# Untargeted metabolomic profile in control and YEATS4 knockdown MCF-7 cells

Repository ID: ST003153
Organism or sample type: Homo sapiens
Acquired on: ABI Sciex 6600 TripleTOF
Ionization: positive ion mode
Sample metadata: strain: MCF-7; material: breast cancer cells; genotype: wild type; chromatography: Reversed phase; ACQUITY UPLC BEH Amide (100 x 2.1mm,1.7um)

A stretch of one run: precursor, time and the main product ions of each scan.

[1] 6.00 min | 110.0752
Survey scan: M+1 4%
56.0513 999
83.0629 696
93.0472 472
82.0541 276
81.0452 220
66.0349 204
49.0609 74
43.0434 51
110.0775 51
69.0469 41
73.0589 41
42.0360 31
54.0370 31
67.0426 31
41.0397 21
45.0655 21
46.0387 21
52.0199 21

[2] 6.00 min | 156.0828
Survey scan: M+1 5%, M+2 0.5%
110.0745 999
83.0629 679
93.0472 377
82.0554 153
56.0513 85
95.0630 75
81.0477 73
68.0509 37

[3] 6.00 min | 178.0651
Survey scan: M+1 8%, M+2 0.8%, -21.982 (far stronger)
110.0745 999
83.0629 685
93.0486 439
82.0554 216
56.0503 135
81.0452 79
95.0630 63
68.0509 48
66.0372 29
96.0466 29

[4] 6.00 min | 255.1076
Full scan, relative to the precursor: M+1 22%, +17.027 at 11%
123.0593 999
57.0331 50
73.0288 37
78.0334 37
80.0525 37
85.0341 37
87.0455 37
106.0296 37
43.0185 25
55.0177 25
69.0306 25
84.0469 25
97.0298 25

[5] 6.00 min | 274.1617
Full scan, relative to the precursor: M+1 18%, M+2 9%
70.0655 999
158.0962 545
123.0578 479
116.0711 383
175.1205 383
112.0904 287
115.0905 287
141.0728 287
95.0630 192
100.0416 192
106.0339 192
114.1051 192
121.0348 192
140.0847 192
156.9708 192
214.1656 192
44.0514 96
60.0544 96

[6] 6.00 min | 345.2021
116.0726 999
215.1230 749
70.0690 500
84.0469 500
114.0556 500
158.0979 500
175.1261 500
177.0339 500
328.0952 500
44.0430 250
63.0745 250
66.0829 250
70.9920 250
89.0619 250
98.0959 250
98.9887 250
100.0486 250
102.0561 250

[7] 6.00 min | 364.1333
217.0712 999
114.0435 560
115.0287 219
132.0560 219
130.0546 146
142.0326 146
289.0929 146
84.0520 73
87.0272 73
88.0383 73
104.1309 73
105.1314 73
110.0613 73
118.0890 73
135.0786 73
136.0342 73
171.0823 73
177.0451 73

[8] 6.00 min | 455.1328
70.0666 999
147.0778 999
191.0522 999
386.1458 999
437.1054 999
455.1344 999
73.9565 500
116.0756 500
132.0496 500
169.0060 500
197.1077 500
217.0815 500
227.1047 500
230.1050 500
253.0203 500
300.9786 500
308.1129 500
351.1896 500

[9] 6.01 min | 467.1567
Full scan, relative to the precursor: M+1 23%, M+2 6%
467.1576 999
335.1021 44
287.0844 38
449.1398 18
203.0613 14

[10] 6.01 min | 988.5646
467.1546 999
963.5610 168
216.0185 112
287.0749 112
906.7861 112
81.9345 56
100.9997 56
131.0148 56
142.0091 56
201.1732 56
228.8022 56
238.9742 56
261.1206 56
361.6723 56
413.6784 56
415.1260 56
426.1072 56
449.1488 56

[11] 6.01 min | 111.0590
82.0541 999
81.0489 519
83.0616 365
56.0534 87
54.0359 65
84.0688 65
94.0545 65
55.0427 43
57.0553 43
111.0602 43
41.0325 22
42.0369 22
43.0397 22
66.0326 22
67.0299 22
99.9137 22
106.0513 22

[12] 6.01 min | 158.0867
110.0731 999
83.0616 859
112.0800 532
93.0472 292
72.0808 233
81.0489 233
82.0554 233
84.0675 233
56.0482 175
85.0730 175
94.0490 175
95.0493 175
44.0496 117
70.0678 117
97.0630 117
111.0824 117
54.0390 58
56.9683 58

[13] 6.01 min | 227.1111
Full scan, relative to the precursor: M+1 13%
70.0655 999
84.0456 999
110.0731 749
124.0920 500
55.0156 250
58.0661 250
82.0656 250
83.0616 250
85.0691 250
95.0534 250
97.0201 250
98.0708 250
98.9775 250
103.0067 250
111.0780 250
116.0711 250
125.0158 250
136.0358 250

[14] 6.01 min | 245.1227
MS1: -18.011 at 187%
116.0741 999
86.0636 838
84.0443 641
70.0655 463
124.0106 459
102.0561 210
132.0689 210
142.0410 210
96.0149 105
102.9696 105
125.0126 105
227.1174 105
41.0397 52
43.9601 52
45.0467 52
56.0545 52
56.9651 52
68.0556 52

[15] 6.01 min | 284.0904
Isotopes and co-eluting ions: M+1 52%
70.0666 999
100.0261 799
110.0716 799
60.0446 400
85.0302 400
96.0439 400
124.0090 400
129.0724 400
130.1283 400
136.0670 400
146.0298 400
156.0758 400
184.0792 400
185.0300 400
210.0903 400
57.0352 200
58.9994 200
73.0288 200

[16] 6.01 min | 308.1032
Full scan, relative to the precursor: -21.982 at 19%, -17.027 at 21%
76.0230 999
84.0469 563
162.0309 422
83.0859 282
116.0151 282
119.9995 282
142.0343 282
144.0158 282
169.0864 282
291.0676 282
46.0683 141
58.9983 141
85.0341 141
86.0571 141
86.9996 141
88.0119 141
95.0644 141
106.9927 141

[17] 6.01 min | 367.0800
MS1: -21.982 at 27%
168.0117 999
181.9935 633
155.0837 384
213.1303 384
262.0639 384
176.1561 288
250.0736 288
277.0839 288
70.0690 192
166.9986 192
182.9845 192
196.0181 192
233.0413 192
244.1640 192
294.0676 192
321.0767 192
323.0919 192
367.0805 192

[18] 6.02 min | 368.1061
200.0486 999
191.0444 124
118.0920 82
155.0872 82
168.0117 82
182.0010 82
66.9264 41
70.0678 41
72.9736 41
101.0591 41
127.0843 41
154.9804 41
164.9346 41
166.0012 41
169.0206 41
178.1763 41
178.9914 41
182.9864 41

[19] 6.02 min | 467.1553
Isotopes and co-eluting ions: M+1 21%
467.1515 999
335.1072 48
287.0892 35
449.1398 25
203.0633 11
200.0446 7
317.1027 7
321.0666 7

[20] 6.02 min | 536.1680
467.1576 999
368.1017 607
200.0446 481
281.0609 314
415.0516 204
191.0405 172
536.1750 172
147.0710 137
359.1111 137
390.0856 103
72.9484 69
221.0879 69
327.0294 69
381.0866 69
503.1301 69
128.9527 34
129.1044 34
199.8439 34

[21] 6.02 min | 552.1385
216.0247 999
368.1044 799
384.0691 599
191.0444 400
200.0506 400
207.0277 400
370.2809 400
375.0803 400
406.1411 400
467.1546 400
48.9684 200
156.1443 200
169.0699 200
170.7975 200
192.7713 200
201.8475 200
205.0910 200
221.0921 200

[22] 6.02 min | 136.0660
119.0409 999
136.0687 437
92.0320 223
65.0145 167
91.0571 111
109.0141 111
44.0524 56
67.0380 56
82.0402 56
85.9073 56
94.0463 56
40.9695 48
41.9231 48
43.0462 48
48.9478 48
49.9181 48
51.0043 48
53.0150 48

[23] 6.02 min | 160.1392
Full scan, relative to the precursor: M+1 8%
55.0563 999
60.0828 437
101.0620 286
83.0514 273
59.0502 221
43.0194 71
58.0662 46
44.0496 37
45.0580 27

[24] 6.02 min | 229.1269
70.0679 999
60.0806 585
83.0501 348
101.0620 312
55.0563 274
59.0491 175
132.0723 140
58.0672 105
160.1385 105
84.0302 70
142.0863 70
166.0412 70
53.0406 35
62.0640 35
68.0510 35
72.0772 35
82.0351 35
86.0637 35

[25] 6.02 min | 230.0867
58.0662 999
70.0655 53
51.0133 35
71.0702 35
84.0483 35
142.0947 35

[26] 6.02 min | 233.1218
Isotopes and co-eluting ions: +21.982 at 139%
72.0820 999
55.0563 113
57.0618 38
58.0758 38
60.0534 38
68.0533 38
69.9950 38
83.0617 38
86.0076 38
91.0048 38
114.0782 38
132.0125 38
134.0549 38
158.8216 38
162.0614 38
172.0102 38
200.8765 38
204.8055 38

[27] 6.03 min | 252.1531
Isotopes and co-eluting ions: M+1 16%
104.1123 999
72.0820 160
132.1030 160
138.0992 160
43.0185 106
101.0662 106
103.0410 106
195.0141 106
58.0672 53
60.0871 53
70.0643 53
86.0950 53
87.0469 53
106.9956 53
120.0828 53
134.0614 53
151.0587 53
153.0533 53

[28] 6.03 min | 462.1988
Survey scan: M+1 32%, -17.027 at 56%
341.0352 999
115.0439 487
97.0340 390
133.0545 390
211.0674 390
73.0289 292
145.0584 292
241.0798 292
295.1098 292
104.1137 195
161.0147 195
163.0684 195
229.0830 195
252.1784 195
259.0923 195
429.1241 195
86.0402 97
110.0569 97

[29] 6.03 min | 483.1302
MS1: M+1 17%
483.1300 999
147.0831 121
48.0192 81
280.1078 81
295.1147 81
337.1146 81
69.0341 40
82.1102 40
97.0340 40
115.0469 40
118.0921 40
124.9153 40
133.0626 40
182.0770 40
184.1900 40
191.0426 40
211.0327 40
233.7371 40

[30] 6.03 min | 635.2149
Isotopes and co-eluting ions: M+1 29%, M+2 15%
191.0465 999
483.1331 261
293.9425 174
330.1478 174
401.1861 174
467.1215 174
478.0895 174
130.0515 87
247.1245 87
259.0923 87
264.1842 87
278.0113 87
280.1054 87
281.9973 87
290.9576 87
311.0979 87
331.0243 87
448.1341 87

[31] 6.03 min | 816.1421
86.1002 999
72.0832 799
615.0310 799
751.9332 799
563.3353 599
642.3600 599
670.1848 599
686.4027 599
808.4668 599
74.0618 400
110.0687 400
120.0828 400
251.1484 400
296.0836 400
421.1901 400
433.2769 400
437.1969 400
451.2902 400

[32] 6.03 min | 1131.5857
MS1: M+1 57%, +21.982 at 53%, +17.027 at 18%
1131.5906 999
984.5271 483
871.4289 446
963.0383 184
559.3364 123
630.3737 123
701.3101 123
758.3324 123
811.4506 123
813.9546 123
828.1575 123
845.0103 123
882.5285 123
922.5427 123
946.5281 123
1036.2577 123
1036.5924 123
1070.2404 123

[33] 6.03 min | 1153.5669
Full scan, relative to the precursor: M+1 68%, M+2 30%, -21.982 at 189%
1153.5612 999
871.4372 222
984.5536 222
1131.6047 222
43.9173 148
454.3885 148
706.5414 148
1036.9001 148
191.7932 74
207.0279 74
213.9869 74
258.1114 74
260.1452 74
269.3396 74
288.0737 74
330.3547 74
347.4207 74
383.4720 74

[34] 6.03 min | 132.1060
68.0521 999
86.0624 665
44.0505 630
79.0573 495
69.0739 311
41.0406 255
43.0314 170
77.0422 136
55.0563 102
62.9317 102
67.0565 102
58.0651 68
73.0685 68
90.0541 68
97.0686 68
40.0189 34
46.0149 34
56.0514 34

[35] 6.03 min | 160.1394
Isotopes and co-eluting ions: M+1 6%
55.0563 999
60.0828 480
83.0514 258
101.0634 229
59.0502 211
58.0672 61
43.0194 51
44.0505 39
45.0580 29
160.1385 28

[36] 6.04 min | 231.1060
55.0552 999
83.0514 654
60.0828 486
101.0648 398
59.0523 189
70.0679 173
116.0712 138
160.1403 138
88.0410 104
44.0515 69
58.0630 69
100.0824 69
125.0740 69
196.0674 69
45.0580 35
53.0396 35
54.8916 35
57.0384 35

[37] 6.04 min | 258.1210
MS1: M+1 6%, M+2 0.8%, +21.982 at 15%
104.1109 999
125.0049 359
86.0989 261
184.0794 116
60.0828 76
166.0684 60
98.9874 22

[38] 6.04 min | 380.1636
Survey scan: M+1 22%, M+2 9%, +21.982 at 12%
104.1109 999
125.0033 471
86.0976 239
184.0775 199
166.0684 126
60.0828 108
98.9874 61
234.0918 43
162.0256 29
71.0737 27
130.0515 22

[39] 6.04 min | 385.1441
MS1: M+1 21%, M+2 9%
136.0655 999
134.0289 719
266.1019 287
88.0238 145
326.0139 120
104.1094 61
325.0047 61
86.0963 46
234.0875 46
308.0490 46
112.0905 31
116.0727 31
119.0394 31
130.0547 31
231.1659 31
232.0706 31
250.0805 31
288.1667 31

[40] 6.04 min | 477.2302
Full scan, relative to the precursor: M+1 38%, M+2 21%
477.2326 999
331.1010 367
175.1263 293
136.0655 220
88.0212 147
98.0598 147
104.1080 147
134.0322 147
269.1274 147
281.1083 147
287.1513 147
313.0915 147
45.0363 73
54.0546 73
54.9750 73
72.0069 73
95.0576 73
105.1099 73

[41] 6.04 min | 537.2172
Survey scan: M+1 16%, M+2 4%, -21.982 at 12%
280.1031 999
104.1094 115
221.0275 72
537.2140 29

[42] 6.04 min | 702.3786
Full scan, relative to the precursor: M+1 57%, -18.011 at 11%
280.1031 999
104.1109 149
221.0275 140
537.2205 51
702.3749 36

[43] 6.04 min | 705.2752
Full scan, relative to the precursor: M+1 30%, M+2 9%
448.1579 999
705.2794 765
537.2140 609
280.1054 574
104.1094 143
545.1782 100
456.1067 90
361.2237 69
559.1901 32
221.0254 32
702.3675 29

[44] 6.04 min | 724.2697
280.1031 999
448.1549 360
705.2570 241
537.2140 229
104.1109 85
221.0316 51
467.1458 51
296.0860 34
456.1067 34
646.2054 34

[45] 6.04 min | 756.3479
280.1007 999
104.1094 599
499.3171 399
724.2419 399
53.9544 200
92.0050 200
135.0869 200
184.0851 200
251.3065 200
292.9362 200
296.0836 200
324.8553 200
332.3450 200
336.8411 200
340.1689 200
364.3019 200
399.1872 200
448.1668 200

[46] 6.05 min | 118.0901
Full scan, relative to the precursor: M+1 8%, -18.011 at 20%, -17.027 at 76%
55.0563 999
56.0524 478
59.0513 290
58.0672 248
72.0808 83
83.0540 80
43.0213 64
101.0633 50
41.0406 30
45.0354 30
118.0906 30
44.0515 23
53.0436 23
57.0363 23

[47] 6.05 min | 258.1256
104.1166 999
125.0049 677
86.0989 436
184.0812 255
60.0828 145
166.0701 117
98.9874 42
71.0749 32

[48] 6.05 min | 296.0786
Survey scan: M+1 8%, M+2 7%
104.1094 999
125.0049 278
86.0989 266
184.0812 108
166.0701 53
60.0828 49
98.9874 24

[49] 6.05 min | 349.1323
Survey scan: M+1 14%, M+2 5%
171.0806 999
142.0377 860
84.0469 633
130.0531 516
170.0308 391
245.0653 212
76.0242 194
199.0600 139
227.0582 114
179.0555 112
162.0274 108
116.0197 99
291.0749 78
126.0598 67
144.0142 59
188.0417 44
114.0391 43
153.0672 42

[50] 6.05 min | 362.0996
86.0989 999
344.0887 596
285.0095 544
362.0976 433
166.0683 400
267.0013 337
104.1094 336
184.0812 334
266.1041 323
179.0235 242
125.0033 217
71.0737 145
228.9809 140
60.0817 140
135.0134 76
221.0253 64
184.9708 58
122.9955 55

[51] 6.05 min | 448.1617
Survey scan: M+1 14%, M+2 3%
280.1053 999
221.0274 401
104.1108 329
86.0989 99
344.0809 92
266.1018 79
166.0683 71
362.0949 67
285.0071 62
267.0013 59
71.0749 37
184.0793 37
179.0272 28
198.9846 28
228.9851 28

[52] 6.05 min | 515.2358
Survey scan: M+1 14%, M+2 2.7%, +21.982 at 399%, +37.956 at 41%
258.1204 999
104.1108 212

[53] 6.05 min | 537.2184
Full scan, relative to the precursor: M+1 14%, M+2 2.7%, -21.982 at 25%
280.1030 999
104.1108 124
221.0274 87
537.2203 40
258.1204 28

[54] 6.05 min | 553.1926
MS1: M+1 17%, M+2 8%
296.0786 999
280.1030 429
104.1094 134
237.0014 75
221.0274 42
537.2171 27

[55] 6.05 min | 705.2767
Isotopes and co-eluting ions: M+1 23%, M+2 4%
296.0811 999
448.1577 895
705.2755 797
280.1006 739
537.2138 695
104.1094 165
237.0014 100
456.1065 89
545.1682 72
361.2209 55
221.0253 33
86.1015 24
207.2119 24

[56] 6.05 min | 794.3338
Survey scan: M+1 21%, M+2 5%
794.3351 999
537.2171 840
280.1006 86
104.1080 25

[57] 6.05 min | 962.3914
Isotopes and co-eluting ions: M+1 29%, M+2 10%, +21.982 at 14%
794.3351 999
537.2203 776
962.3970 330
705.2717 131
280.1006 95

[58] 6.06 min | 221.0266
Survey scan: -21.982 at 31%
84.0456 999
85.0303 666
86.1002 666
96.0177 666
97.9943 666
104.1108 666
124.0122 666
125.0064 666
184.0736 666
60.0828 333
97.0866 333
102.0562 333
127.8873 333
140.0033 333
140.9177 333
141.9506 333
144.9771 333
162.9500 333

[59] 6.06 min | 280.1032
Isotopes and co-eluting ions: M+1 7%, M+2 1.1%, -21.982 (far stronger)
221.0274 999
104.1094 892
86.0976 292

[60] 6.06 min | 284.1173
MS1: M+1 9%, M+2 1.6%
86.0976 999
125.0033 705
166.0665 562
104.1094 377
101.0436 320
266.1064 315
221.0274 272
207.0278 241
184.0812 229
284.1134 153
60.0817 125
71.0749 65
151.0016 46
236.0935 45
177.0209 38
181.0109 35
98.9902 28
225.0403 28

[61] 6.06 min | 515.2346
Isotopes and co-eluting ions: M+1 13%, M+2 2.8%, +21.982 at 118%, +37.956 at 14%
258.1204 999
104.1094 233

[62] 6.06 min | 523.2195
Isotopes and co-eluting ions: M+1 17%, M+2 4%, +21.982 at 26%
258.1204 999
104.1094 178
310.1343 74
523.2117 57
464.1434 47
266.1064 29
240.1097 28

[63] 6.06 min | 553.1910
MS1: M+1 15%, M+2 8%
296.0786 999
104.1094 120
237.0035 65

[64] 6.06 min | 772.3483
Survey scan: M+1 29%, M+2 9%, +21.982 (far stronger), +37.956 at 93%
515.2347 999
258.1204 140
296.0786 56

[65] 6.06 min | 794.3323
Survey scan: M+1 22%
794.3312 999
537.2171 822
280.1030 77
515.2347 25
104.1080 20

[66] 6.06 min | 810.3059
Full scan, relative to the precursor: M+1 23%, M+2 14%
794.3312 999
553.1909 787
537.2203 720
296.0786 396
810.3098 325
280.1077 72
104.1094 26
361.2290 21

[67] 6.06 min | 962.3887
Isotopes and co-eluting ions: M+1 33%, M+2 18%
962.3839 999
553.1943 826
705.2866 504
810.3057 317
296.0786 314
794.3431 233
361.2263 67
448.1667 54
104.1094 44
537.2138 44
280.1006 33
545.2076 22
713.1912 22
751.2125 22
802.3245 22
816.2975 22
959.3867 22

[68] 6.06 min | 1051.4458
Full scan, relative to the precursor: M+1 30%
1051.4501 999
794.3312 544
537.2138 17

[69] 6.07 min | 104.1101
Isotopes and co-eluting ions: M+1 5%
60.0817 999
58.0673 942
45.0345 419
44.0515 129
59.0762 77
104.1066 77
42.0361 51
43.0425 51
46.9674 26
52.0068 26
78.0919 26
88.0833 26
40.0109 22
44.9308 22
50.9692 22
51.0696 22
55.9021 22
56.0514 22

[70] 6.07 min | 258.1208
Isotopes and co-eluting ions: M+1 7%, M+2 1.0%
104.1195 999
125.0050 917
86.0989 581
184.0814 275
60.0828 193
166.0685 182
98.9875 63
71.0750 51
45.0354 23

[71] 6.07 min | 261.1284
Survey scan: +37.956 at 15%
104.1095 999
125.0034 350
86.0989 211
184.0814 127
166.0667 71
60.0828 68
98.9875 41
71.0750 30

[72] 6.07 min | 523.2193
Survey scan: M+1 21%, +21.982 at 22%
310.1346 999
523.2187 762
464.1439 738
266.1021 374
104.1081 293
240.1078 246
369.2086 171
86.1003 85
258.1229 82
122.0715 37
280.1080 37
355.2021 37
72.0809 25
105.1157 25
123.0813 25
127.0053 25
186.1350 25
259.1286 25

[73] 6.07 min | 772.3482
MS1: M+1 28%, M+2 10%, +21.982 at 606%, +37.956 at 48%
515.2352 999
258.1206 122

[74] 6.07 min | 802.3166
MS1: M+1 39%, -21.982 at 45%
515.2352 999
802.3054 240
794.3360 97
545.2114 94
258.1229 91
553.1981 69
104.1095 54
296.0741 42
537.2209 39
795.3226 25
361.2213 21
486.1221 21
